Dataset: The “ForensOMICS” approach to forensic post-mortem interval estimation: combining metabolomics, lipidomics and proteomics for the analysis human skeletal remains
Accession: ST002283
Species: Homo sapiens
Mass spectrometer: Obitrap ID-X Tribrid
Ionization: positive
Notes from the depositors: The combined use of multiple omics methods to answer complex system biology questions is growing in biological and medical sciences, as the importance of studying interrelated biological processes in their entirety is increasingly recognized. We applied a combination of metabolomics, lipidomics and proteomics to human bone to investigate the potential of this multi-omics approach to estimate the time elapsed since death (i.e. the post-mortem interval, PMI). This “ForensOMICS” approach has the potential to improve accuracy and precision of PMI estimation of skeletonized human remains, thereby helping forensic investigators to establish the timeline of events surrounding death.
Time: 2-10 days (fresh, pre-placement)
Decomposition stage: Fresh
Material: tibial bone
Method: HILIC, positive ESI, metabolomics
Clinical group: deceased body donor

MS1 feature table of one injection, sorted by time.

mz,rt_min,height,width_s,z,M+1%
250.1155,2.86,9.0e4,5,-,-
282.1420,2.86,6.3e4,5,-,-
116.0702,2.86,6.0e4,14,-,-
463.2158,2.86,4.7e4,6,-,-
494.8106,2.87,2.2e5,17,-,-
244.1900,2.87,9.0e4,6,-,-
210.1230,2.87,8.1e4,6,-,-
258.1440,2.87,7.6e4,4,-,-
280.1261,2.87,7.6e4,4,-,-
184.1075,2.87,6.5e4,9,-,-
405.2742,2.87,6.4e4,4,-,-
224.0999,2.87,5.7e4,4,-,-
502.6490,2.87,5.5e4,6,-,-
517.3237,2.87,4.9e4,6,-,-
567.8264,2.87,4.5e4,3,-,-
238.1155,2.88,2.5e5,5,-,-
219.1737,2.88,1.8e5,4,-,-
288.2161,2.88,1.5e5,4,-,-
284.1596,2.88,1.4e5,5,-,-
466.2918,2.88,7.7e4,5,-,-
301.1862,2.88,5.8e4,4,-,-
239.0996,2.88,5.7e4,3,-,-
372.2233,2.88,4.5e4,9,-,-
198.1230,2.88,4.3e4,11,-,-
323.1684,2.89,1.6e5,4,-,-
174.1119,2.89,6.5e4,4,-,-
471.2916,2.89,5.8e4,2,-,-
183.1122,2.89,5.6e4,6,-,-
296.1214,2.89,5.1e4,4,-,-
225.1339,2.89,5.0e4,2,-,-
454.2652,2.89,4.6e4,3,-,-
172.0962,2.90,7.1e4,5,-,-
269.0524,2.90,6.6e4,3,-,-
310.2004,2.90,6.4e4,3,-,-
399.3575,2.91,2.1e5,3,1,21
199.0707,2.91,1.1e5,4,-,-
776.9872,2.91,1.1e5,6,-,-
433.2830,2.91,1.0e5,5,-,-
276.1546,2.91,8.9e4,4,-,-
142.0494,2.91,7.4e4,4,-,-
349.1830,2.91,7.3e4,13,-,-
114.0545,2.91,7.2e4,4,-,-
437.2350,2.91,5.2e4,9,-,-
423.7763,2.91,4.8e4,9,-,-
142.0858,2.91,4.8e4,6,-,-
203.1019,2.91,4.6e4,2,-,-
208.1325,2.91,4.3e4,2,-,-
130.0858,2.92,5.9e4,3,-,-
923.6362,2.92,5.0e4,5,-,-
305.1562,2.92,5.0e4,13,-,-
540.4457,2.92,4.4e4,16,-,-
690.9947,2.92,4.4e4,11,-,-
300.2887,2.94,1.9e5,3,-,-
471.7947,2.94,1.2e5,15,-,-
282.2782,2.94,8.9e4,4,-,-
328.2656,2.94,7.1e4,10,-,-
297.2415,2.94,6.7e4,26,-,-
139.1225,2.94,6.3e4,13,-,-
614.4818,2.94,5.4e4,28,-,-
379.2484,2.94,4.4e4,8,-,-
220.1172,2.95,2.7e5,4,-,-
206.1644,2.95,4.9e4,3,-,-
155.0809,2.96,1.3e5,4,-,-
393.2095,2.96,7.5e4,7,-,-
328.1855,2.96,6.3e4,5,-,-
924.1384,2.96,5.5e4,5,-,-
481.2607,2.96,4.8e4,5,-,-
171.1122,2.96,4.4e4,17,-,-
344.2424,2.97,2.7e5,5,1,21
929.5737,2.97,2.3e5,3,2,65
160.0962,2.97,1.8e5,5,-,-
173.4591,2.97,1.6e5,6,-,-
951.5870,2.97,1.5e5,6,2,74
365.1427,2.97,1.5e5,4,-,-
343.1604,2.97,1.4e5,5,-,-
286.1388,2.97,1.3e5,5,-,-
420.3063,2.97,1.1e5,3,-,-
721.5045,2.97,1.1e5,4,-,-
286.1752,2.97,1.0e5,6,-,-
740.4617,2.97,1.0e5,8,-,-
655.7469,2.97,9.2e4,8,-,-
143.1173,2.97,8.5e4,4,-,-
308.1207,2.97,8.4e4,3,-,-
974.1019,2.97,8.3e4,5,-,-
254.1126,2.97,8.1e4,6,-,-
401.2136,2.97,8.1e4,3,-,-
524.7070,2.97,8.0e4,3,-,-
308.1572,2.97,7.7e4,6,-,-
407.3112,2.97,7.6e4,4,-,-
641.7395,2.97,7.5e4,3,-,-
324.1525,2.97,6.6e4,3,-,-
793.0627,2.97,6.4e4,13,-,-
453.7839,2.97,6.1e4,10,-,-
459.1899,2.97,5.9e4,8,-,-
302.1701,2.97,5.7e4,2,-,-
784.4881,2.97,5.1e4,13,-,-
481.1719,2.97,5.0e4,5,-,-
612.7589,2.97,4.7e4,5,-,-
496.4199,2.97,4.7e4,3,-,-
511.8279,2.97,4.5e4,10,-,-
716.4351,2.97,4.5e4,5,-,-
308.2210,2.97,4.4e4,2,-,-
227.1859,2.99,4.3e4,3,-,-
655.0780,3.00,2.9e5,5,3,90
300.1544,3.00,2.2e5,3,-,-
669.7532,3.00,2.0e5,4,-,-
118.0858,3.00,1.1e5,49,-,-
670.4217,3.00,9.9e4,11,-,-
108.0803,3.00,9.8e4,4,-,-
322.1363,3.00,9.2e4,3,-,-
641.4057,3.00,9.2e4,6,-,-
296.1345,3.00,8.9e4,2,-,-
684.7629,3.00,8.4e4,7,-,-
242.1742,3.00,7.6e4,5,-,-
421.1688,3.00,7.2e4,3,-,-
167.1061,3.00,6.3e4,4,-,-
646.9686,3.00,5.7e4,6,-,-
510.3178,3.00,5.7e4,4,-,-
656.0813,3.00,5.7e4,7,-,-
209.1278,3.00,5.2e4,3,-,-
612.4246,3.00,4.8e4,3,-,-
125.0818,3.00,4.5e4,2,-,-
277.1270,3.00,4.4e4,5,-,-
399.1866,3.00,4.4e4,4,-,-
149.0956,3.00,4.4e4,4,-,-
324.1155,3.00,4.4e4,2,-,-
116.1429,3.00,4.3e4,4,-,-
166.1221,3.00,4.2e4,2,-,-
257.1488,3.01,1.1e5,4,-,-
225.1226,3.02,2.5e5,4,-,-
242.1491,3.02,2.0e5,4,-,-
214.1179,3.02,1.9e5,4,-,-
299.1704,3.02,1.1e5,5,-,-
126.1273,3.02,1.1e5,4,-,-
264.1312,3.02,7.3e4,5,-,-
143.0810,3.02,6.1e4,5,-,-
245.2216,3.02,5.1e4,4,-,-
269.2102,3.02,4.9e4,4,-,-
253.1153,3.02,4.7e4,6,-,-
256.1283,3.02,4.5e4,19,-,-
287.1706,3.02,4.4e4,5,-,-
512.8209,3.02,4.2e4,9,-,-
274.2005,3.03,5.7e4,3,-,-
321.1529,3.03,5.1e4,4,-,-
166.0969,3.03,4.8e4,2,-,-
343.1371,3.03,4.6e4,5,-,-
418.2641,3.03,4.3e4,4,-,-
304.1280,3.03,4.2e4,4,-,-
167.0785,3.04,2.8e5,4,-,-
146.0936,3.04,4.3e4,3,-,-
323.1316,3.05,1.0e5,5,-,-
259.1643,3.06,5.7e4,4,-,-
685.0969,3.06,4.6e4,6,-,-
156.1126,3.07,2.3e5,3,-,-
703.5728,3.07,2.3e5,4,1,54
398.3119,3.07,2.1e5,3,-,-
243.1695,3.07,1.9e5,5,-,-
602.4409,3.07,1.5e5,4,-,-
420.2211,3.07,1.4e5,5,-,-
286.2004,3.07,1.4e5,4,-,-
670.0877,3.07,1.3e5,9,-,-
449.1999,3.07,1.3e5,3,-,-
301.1496,3.07,1.2e5,5,-,-
684.4280,3.07,1.2e5,7,-,-
483.8771,3.07,1.1e5,2,-,-
406.2055,3.07,1.1e5,6,-,-
116.0701,3.07,1.1e5,5,-,-
385.3170,3.07,1.0e5,3,-,-
616.9579,3.07,9.7e4,2,-,-
901.6228,3.07,8.9e4,3,-,-
469.3599,3.07,8.6e4,25,-,-
346.2078,3.07,8.5e4,3,-,-
506.3912,3.07,8.5e4,3,-,-
714.1135,3.07,7.8e4,6,-,-
131.1174,3.07,7.6e4,3,-,-
685.5634,3.07,7.3e4,3,-,-
496.4200,3.07,6.4e4,3,-,-
666.4245,3.07,6.0e4,6,-,-
227.1019,3.07,5.7e4,3,-,-
540.4454,3.07,5.6e4,5,-,-
701.5583,3.07,5.5e4,10,-,-
384.2235,3.07,5.5e4,15,-,-
887.6073,3.07,5.5e4,5,2,59
417.1737,3.07,5.4e4,2,-,-
670.7560,3.07,5.2e4,4,-,-
362.2405,3.07,5.1e4,2,-,-
865.5942,3.07,5.0e4,23,-,-
357.2119,3.07,4.9e4,11,-,-
517.8294,3.07,4.9e4,8,-,-
699.1043,3.07,4.7e4,6,3,126
708.5095,3.07,4.6e4,13,-,-
514.3893,3.07,4.5e4,10,-,-
453.2451,3.08,5.0e4,2,-,-
395.1917,3.09,1.1e5,5,-,-
394.2056,3.09,1.1e5,5,-,-
398.2392,3.09,9.0e4,5,-,-
154.0970,3.10,2.8e5,4,-,-
622.3624,3.10,2.6e5,4,1,30
666.3890,3.10,1.9e5,5,1,35
355.1968,3.10,1.5e5,5,-,-
